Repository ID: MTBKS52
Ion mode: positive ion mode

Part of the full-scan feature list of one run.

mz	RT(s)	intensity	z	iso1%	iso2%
471.300	1017	2.5e1	-	-	-
541.503	1017	1.3e1	-	-	-
596.566	1018	5.1e1	-	-	-
952.511	1018	5.3e1	-	-	-
975.477	1018	4.5e1	-	-	-
600.516	1018	2.3e1	-	-	-
593.377	1019	4.2e1	-	-	-
284.177	1019	6.6e1	-	-	-
680.643	1019	2.9e1	-	-	-
173.134	1019	1.8e1	-	-	-
408.297	1020	4.7e1	-	-	-
268.255	1020	3.5e1	-	-	-
198.183	1020	3.1e1	-	-	-
571.441	1020	2.3e1	-	-	-
376.304	1020	5.8e1	-	-	-
649.606	1020	5.4e1	-	-	-
910.438	1020	1.9e1	-	-	-
520.468	1020	1.6e1	-	-	-
530.415	1020	1.5e1	-	-	-
1030.466	1020	1.4e1	-	-	-
175.148	1021	3.6e1	-	-	-
779.418	1021	2.9e1	-	-	-
1095.448	1021	2.6e1	-	-	-
601.496	1021	1.9e1	-	-	-
575.491	1021	3.0e1	-	-	-
887.391	1021	2.8e1	-	-	-
661.588	1021	2.6e1	-	-	-
620.563	1022	6.8e1	-	-	-
550.488	1022	5.1e1	-	-	-
554.529	1022	4.5e1	-	-	-
888.444	1022	3.8e1	-	-	-
551.493	1022	3.7e1	-	-	-
574.477	1022	3.5e1	-	-	-
670.584	1022	2.7e1	-	-	-
570.432	1022	2.5e1	-	-	-
215.119	1022	2.5e1	-	-	-
508.448	1022	2.3e1	-	-	-
480.404	1022	2.0e1	-	-	-
594.380	1022	1.8e1	-	-	-
689.622	1022	1.7e1	-	-	-
413.250	1022	7.5e1	-	-	-
578.519	1022	7.4e1	1	53	-
1066.478	1022	5.6e1	-	-	-
536.487	1022	4.8e1	-	-	-
609.572	1022	4.3e1	-	-	-
560.478	1022	3.9e1	-	-	-
821.473	1022	3.2e1	1	53	-
572.474	1022	3.0e1	-	-	-
586.476	1022	2.7e1	-	-	-
535.451	1022	2.3e1	-	-	-
555.418	1022	2.2e1	-	-	-
650.601	1023	6.8e1	-	-	-
662.600	1023	6.5e1	-	-	-
510.465	1023	3.7e1	-	-	-
716.648	1023	2.9e1	-	-	-
927.424	1023	2.8e1	-	-	-
915.394	1023	5.2e1	-	-	-
624.594	1023	4.6e1	-	-	-
229.137	1023	3.6e1	-	-	-
146.983	1023	3.2e1	-	-	-
647.574	1023	3.1e1	-	-	-
1007.480	1023	2.4e1	-	-	-
848.441	1023	2.3e1	-	-	-
648.598	1024	6.9e1	-	-	-
684.614	1024	2.4e1	-	-	-
615.498	1024	1.7e1	-	-	-
548.481	1024	4.8e1	-	-	-
567.530	1024	4.5e1	-	-	-
158.967	1024	4.2e1	-	-	-
565.504	1024	4.2e1	-	-	-
635.585	1024	4.1e1	-	-	-
507.433	1024	1.8e1	-	-	-
587.490	1024	1.8e1	-	-	-
618.548	1025	7.0e1	-	-	-
550.494	1025	6.4e1	-	-	-
582.562	1025	5.7e1	-	-	-
674.609	1025	4.2e1	-	-	-
644.569	1025	4.1e1	-	-	-
1103.650	1025	3.8e1	1	98	-
368.372	1025	2.5e1	-	-	-
867.355	1025	1.9e1	-	-	-
420.299	1025	5.2e1	-	-	-
652.616	1025	4.2e1	-	-	-
690.650	1025	3.7e1	-	-	-
591.545	1025	3.1e1	-	-	-
508.458	1025	3.1e1	-	-	-
533.448	1025	2.2e1	-	-	-
103.959	1025	1.8e1	-	-	-
767.420	1025	1.6e1	-	-	-
102.099	1025	1.5e1	-	-	-
536.116	1025	1.4e1	-	-	-
720.691	1025	1.3e1	-	-	-
610.582	1026	6.5e1	-	-	-
273.160	1026	5.0e1	-	-	-
630.546	1026	4.4e1	-	-	-
656.565	1026	3.7e1	-	-	-
801.501	1026	3.5e1	-	-	-
146.987	1026	3.2e1	-	-	-
680.645	1026	3.2e1	-	-	-
525.473	1026	3.1e1	-	-	-
537.476	1026	2.9e1	-	-	-
506.435	1026	2.9e1	-	-	-
584.569	1026	2.8e1	-	-	-
482.439	1026	2.7e1	-	-	-
1348.747	1026	2.1e1	-	-	-
632.570	1026	6.7e1	-	-	-
631.547	1026	2.9e1	-	-	-
521.442	1026	2.7e1	-	-	-
182.187	1026	2.4e1	-	-	-
587.480	1026	2.2e1	-	-	-
855.380	1026	2.1e1	-	-	-
555.550	1026	2.0e1	-	-	-
514.497	1026	1.8e1	-	-	-
554.523	1027	5.9e1	-	-	-
680.424	1027	3.9e1	-	-	-
583.562	1027	3.6e1	-	-	-
661.594	1027	3.3e1	-	-	-
603.518	1027	2.5e1	-	-	-
484.452	1027	2.1e1	-	-	-
414.245	1027	1.6e1	-	-	-
543.417	1027	1.5e1	-	-	-
144.986	1027	5.7e1	-	-	-
666.637	1027	4.2e1	-	-	-
609.583	1027	4.0e1	-	-	-
581.531	1027	3.9e1	-	-	-
102.133	1027	3.2e1	-	-	-
578.530	1028	7.0e1	-	-	-
538.495	1028	6.5e1	-	-	-
614.511	1028	3.6e1	-	-	-
520.445	1028	2.8e1	-	-	-
561.474	1028	2.8e1	-	-	-
362.901	1028	2.6e1	-	-	-
657.548	1028	2.2e1	-	-	-
359.219	1028	1.9e1	-	-	-
217.100	1028	1.6e1	-	-	-
701.622	1028	1.6e1	-	-	-
956.421	1028	1.3e1	-	-	-
595.547	1028	4.1e1	-	-	-
549.474	1028	3.2e1	-	-	-
704.653	1028	3.2e1	-	-	-
716.636	1028	2.2e1	-	-	-
671.578	1028	2.0e1	-	-	-
648.588	1029	6.6e1	-	-	-
576.507	1029	6.4e1	-	-	-
684.156	1029	5.1e1	-	-	-
621.561	1029	4.5e1	-	-	-
523.469	1029	3.6e1	-	-	-
686.153	1029	2.8e1	-	-	-
532.449	1029	2.8e1	-	-	-
565.510	1029	3.2e1	-	-	-
929.475	1029	2.9e1	-	-	-
575.496	1029	2.6e1	-	-	-
827.365	1029	2.0e1	-	-	-
186.147	1029	2.0e1	-	-	-
740.633	1029	1.4e1	-	-	-
442.275	1030	7.6e1	-	-	-
552.508	1030	7.2e1	1	41	-
646.581	1030	6.4e1	-	-	-
536.485	1030	5.6e1	-	-	-
652.626	1030	4.3e1	-	-	-
604.539	1030	7.0e1	-	-	-
662.610	1030	6.9e1	-	-	-
588.508	1030	5.2e1	-	-	-
619.551	1030	4.3e1	-	-	-
522.459	1030	4.3e1	-	-	-
591.519	1030	3.8e1	-	-	-
362.915	1030	3.6e1	-	-	-
103.963	1030	3.0e1	-	-	-
569.538	1030	2.6e1	-	-	-
304.959	1030	2.5e1	-	-	-
860.534	1030	2.3e1	-	-	-
301.145	1030	1.8e1	-	-	-
839.574	1030	1.4e1	-	-	-
731.664	1030	1.4e1	-	-	-
259.146	1030	1.3e1	-	-	-
548.479	1031	5.3e1	-	-	-
690.631	1031	4.9e1	-	-	-
572.465	1031	3.2e1	-	-	-
544.448	1031	2.7e1	-	-	-
703.607	1031	2.5e1	-	-	-
643.556	1031	2.1e1	-	-	-
673.841	1031	1.5e1	-	-	-
605.868	1031	1.5e1	-	-	-
685.145	1032	3.2e1	-	-	-
508.455	1032	2.9e1	-	-	-
714.636	1032	1.9e1	-	-	-
660.588	1032	5.9e1	-	-	-
522.467	1032	4.9e1	-	-	-
658.571	1032	4.8e1	-	-	-
607.563	1032	4.5e1	-	-	-
510.461	1032	3.9e1	-	-	-
571.447	1032	2.6e1	-	-	-
401.914	1032	2.5e1	-	-	-
644.561	1033	5.2e1	-	-	-
591.529	1033	4.4e1	-	-	-
129.993	1033	4.3e1	-	-	-
665.611	1033	3.2e1	-	-	-
401.921	1033	3.1e1	-	-	-
589.508	1033	2.8e1	-	-	-
640.542	1033	2.8e1	-	-	-
